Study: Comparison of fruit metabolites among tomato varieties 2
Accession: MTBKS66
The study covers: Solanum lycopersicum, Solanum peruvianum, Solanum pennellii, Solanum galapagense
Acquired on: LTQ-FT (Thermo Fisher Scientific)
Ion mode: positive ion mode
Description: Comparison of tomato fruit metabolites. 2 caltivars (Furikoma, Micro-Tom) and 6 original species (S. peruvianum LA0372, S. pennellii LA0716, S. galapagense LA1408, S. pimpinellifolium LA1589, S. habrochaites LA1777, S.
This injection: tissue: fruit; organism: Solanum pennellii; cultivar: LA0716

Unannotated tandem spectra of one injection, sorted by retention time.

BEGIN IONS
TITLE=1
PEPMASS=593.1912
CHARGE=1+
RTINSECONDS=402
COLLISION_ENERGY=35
231.007 5
249.258 3
251.088 3
255.084 2
264.906 2
267.295 5
272.990 4
275.135 2
284.992 100
291.011 3
307.087 3
309.050 30
310.965 18
323.240 4
328.862 24
349.972 4
355.106 2
381.196 12
386.864 12
404.755 13
405.457 4
413.171 4
417.020 6
425.214 2
431.131 8
440.169 10
440.870 29
443.012 46
447.251 7
460.239 24
460.964 86
479.250 2
533.147 10
539.076 2
574.684 21
575.392 3
END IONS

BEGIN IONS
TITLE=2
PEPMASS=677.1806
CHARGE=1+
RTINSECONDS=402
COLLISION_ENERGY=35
299.069 6
335.032 100
586.207 8
609.697 12
659.144 4
END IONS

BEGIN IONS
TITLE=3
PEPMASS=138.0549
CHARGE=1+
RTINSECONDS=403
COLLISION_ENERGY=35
94.276 67
120.213 100
END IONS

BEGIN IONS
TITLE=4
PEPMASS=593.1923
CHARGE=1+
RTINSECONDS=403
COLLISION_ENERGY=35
211.218 4
219.073 4
229.172 2
231.030 10
248.927 6
250.134 2
254.868 2
273.191 6
275.201 6
280.692 5
281.295 2
284.982 100
291.162 4
308.781 15
311.005 11
325.876 5
329.023 25
341.421 2
350.166 2
369.149 4
380.458 2
381.101 13
387.020 7
401.047 5
404.875 19
412.185 4
430.952 9
440.882 16
442.973 27
446.943 4
460.898 99
472.548 2
538.173 11
557.042 3
561.360 5
574.856 28
END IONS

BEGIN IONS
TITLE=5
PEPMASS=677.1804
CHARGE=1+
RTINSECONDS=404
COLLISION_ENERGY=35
335.115 79
405.474 55
407.329 60
497.238 74
532.031 77
583.794 100
587.455 59
END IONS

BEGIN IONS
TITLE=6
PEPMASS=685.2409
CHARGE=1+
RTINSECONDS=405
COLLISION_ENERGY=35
325.032 29
476.158 21
504.062 73
505.163 45
523.158 36
565.232 100
643.127 35
649.011 74
666.938 67
669.296 21
END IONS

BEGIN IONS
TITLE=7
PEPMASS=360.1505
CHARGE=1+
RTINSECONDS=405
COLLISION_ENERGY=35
127.070 3
129.011 1
132.112 1
144.959 3
163.023 5
180.115 5
180.864 3
198.144 4
199.238 1
238.128 1
276.067 1
276.803 3
279.017 2
288.844 12
306.859 9
316.372 1
324.817 100
342.010 13
342.768 85
344.110 4
345.106 17
END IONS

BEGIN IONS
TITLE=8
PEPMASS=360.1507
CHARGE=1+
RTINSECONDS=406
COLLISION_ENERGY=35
127.106 4
144.957 4
162.897 5
180.050 4
180.956 2
198.131 3
245.164 1
288.830 7
307.227 4
315.273 2
324.796 100
342.118 12
342.834 62
345.243 10
END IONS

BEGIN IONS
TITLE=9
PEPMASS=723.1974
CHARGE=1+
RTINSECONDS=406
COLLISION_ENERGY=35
245.011 14
273.159 4
274.695 8
371.811 16
379.070 6
382.977 6
397.108 6
407.274 21
415.116 6
450.380 10
483.084 7
513.690 35
520.333 6
539.441 24
547.080 9
558.880 16
591.245 63
632.839 5
633.557 18
658.219 19
665.751 14
674.802 23
680.722 100
692.850 12
END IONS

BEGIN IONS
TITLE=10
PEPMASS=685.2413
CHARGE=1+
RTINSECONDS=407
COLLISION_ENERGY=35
486.089 66
506.905 100
564.960 40
666.993 31
668.299 23
END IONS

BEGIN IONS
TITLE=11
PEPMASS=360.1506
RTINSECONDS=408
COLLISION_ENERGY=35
142.154 2
145.084 3
163.149 7
180.072 5
180.964 1
198.022 4
228.158 2
246.937 2
263.897 2
276.756 2
288.905 11
306.777 14
324.130 11
324.972 100
335.993 2
342.209 28
342.946 71
345.280 12
END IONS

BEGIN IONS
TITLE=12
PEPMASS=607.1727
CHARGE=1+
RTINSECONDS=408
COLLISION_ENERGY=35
227.285 1
245.155 4
363.369 6
395.301 100
396.318 3
445.188 7
456.450 1
487.142 1
542.832 3
560.904 37
575.388 3
578.696 1
588.863 2
END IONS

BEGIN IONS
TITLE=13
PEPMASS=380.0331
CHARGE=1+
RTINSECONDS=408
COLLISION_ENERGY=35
310.118 1
311.937 100
END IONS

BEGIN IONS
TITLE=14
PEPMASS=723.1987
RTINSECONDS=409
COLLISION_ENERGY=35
226.973 8
233.243 14
245.101 5
273.058 5
330.852 12
371.915 2
407.257 42
429.221 27
440.908 3
520.034 22
522.792 17
560.531 26
561.500 30
576.810 5
591.110 100
632.861 6
666.673 25
680.343 75
692.478 23
705.134 4
END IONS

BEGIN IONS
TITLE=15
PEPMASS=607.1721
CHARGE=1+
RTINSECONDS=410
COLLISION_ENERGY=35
245.201 3
265.161 1
298.941 1
363.232 11
395.251 100
396.323 4
445.252 7
487.149 2
542.997 1
560.862 35
575.228 2
578.803 2
588.953 2
591.397 1
END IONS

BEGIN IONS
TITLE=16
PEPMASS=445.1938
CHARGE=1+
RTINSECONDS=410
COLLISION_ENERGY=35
201.083 2
245.130 100
314.225 4
358.238 3
END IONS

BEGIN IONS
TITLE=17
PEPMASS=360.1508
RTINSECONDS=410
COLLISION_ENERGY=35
107.063 1
127.144 5
145.075 2
163.023 7
180.136 5
180.848 1
198.176 9
217.187 2
228.184 4
228.909 1
231.099 1
258.964 2
276.244 3
277.003 2
288.807 20
301.121 1
305.904 1
306.837 14
323.353 1
324.183 9
324.809 100
333.798 1
335.916 2
342.080 26
342.955 87
345.230 17
350.754 3
END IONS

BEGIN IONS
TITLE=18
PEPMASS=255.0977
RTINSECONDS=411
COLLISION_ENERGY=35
123.061 100
END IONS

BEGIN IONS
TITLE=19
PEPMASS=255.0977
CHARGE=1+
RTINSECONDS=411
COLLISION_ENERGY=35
123.077 100
END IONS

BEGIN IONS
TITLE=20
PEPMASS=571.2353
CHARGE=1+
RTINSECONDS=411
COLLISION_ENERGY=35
186.031 7
204.176 97
222.087 10
350.066 100
367.979 19
381.057 3
407.004 11
424.903 30
465.110 1
472.770 2
483.296 2
492.237 3
506.962 1
539.394 3
541.231 10
541.999 15
553.006 34
554.066 1
END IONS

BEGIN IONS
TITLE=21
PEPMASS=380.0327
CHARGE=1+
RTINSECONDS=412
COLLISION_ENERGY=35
311.912 100
END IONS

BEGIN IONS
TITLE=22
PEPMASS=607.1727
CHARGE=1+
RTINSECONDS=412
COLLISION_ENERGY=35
227.152 2
245.150 8
363.241 8
395.262 100
396.237 4
407.260 3
445.091 8
543.015 1
560.953 40
575.383 3
578.622 3
589.023 4
591.399 3
END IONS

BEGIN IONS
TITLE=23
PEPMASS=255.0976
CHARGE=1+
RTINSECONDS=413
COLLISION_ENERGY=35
123.032 100
END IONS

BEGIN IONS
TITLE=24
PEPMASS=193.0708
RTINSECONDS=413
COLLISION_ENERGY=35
97.064 2
101.121 1
129.050 12
146.890 100
156.988 4
165.030 6
175.032 11
184.107 1
END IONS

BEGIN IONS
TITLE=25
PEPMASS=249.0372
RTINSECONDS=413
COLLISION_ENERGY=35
101.141 7
114.984 40
117.089 14
122.158 1
140.155 2
147.177 1
171.170 2
173.093 100
174.963 5
191.216 3
203.115 4
204.174 2
213.097 2
214.088 2
221.120 1
230.039 3
231.012 56
232.090 22
234.028 2
239.910 9
END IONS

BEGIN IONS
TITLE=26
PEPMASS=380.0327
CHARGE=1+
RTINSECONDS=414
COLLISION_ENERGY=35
311.935 100
END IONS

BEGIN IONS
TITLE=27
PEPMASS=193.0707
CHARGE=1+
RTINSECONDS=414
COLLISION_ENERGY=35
116.956 1
129.074 13
136.938 1
146.894 100
156.990 3
164.106 1
164.892 8
170.136 2
175.071 12
176.179 7
END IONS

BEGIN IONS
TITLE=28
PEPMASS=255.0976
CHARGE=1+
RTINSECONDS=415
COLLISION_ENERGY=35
123.082 100
END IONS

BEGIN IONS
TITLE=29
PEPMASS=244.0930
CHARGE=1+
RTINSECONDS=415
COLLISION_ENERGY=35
112.057 100
END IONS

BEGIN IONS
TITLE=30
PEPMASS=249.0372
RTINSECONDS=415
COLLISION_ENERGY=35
85.111 2
101.116 3
115.132 19
117.131 8
120.156 4
156.124 2
173.185 38
174.991 5
178.155 2
184.797 2
203.217 2
204.252 2
231.089 100
232.088 97
236.753 2
END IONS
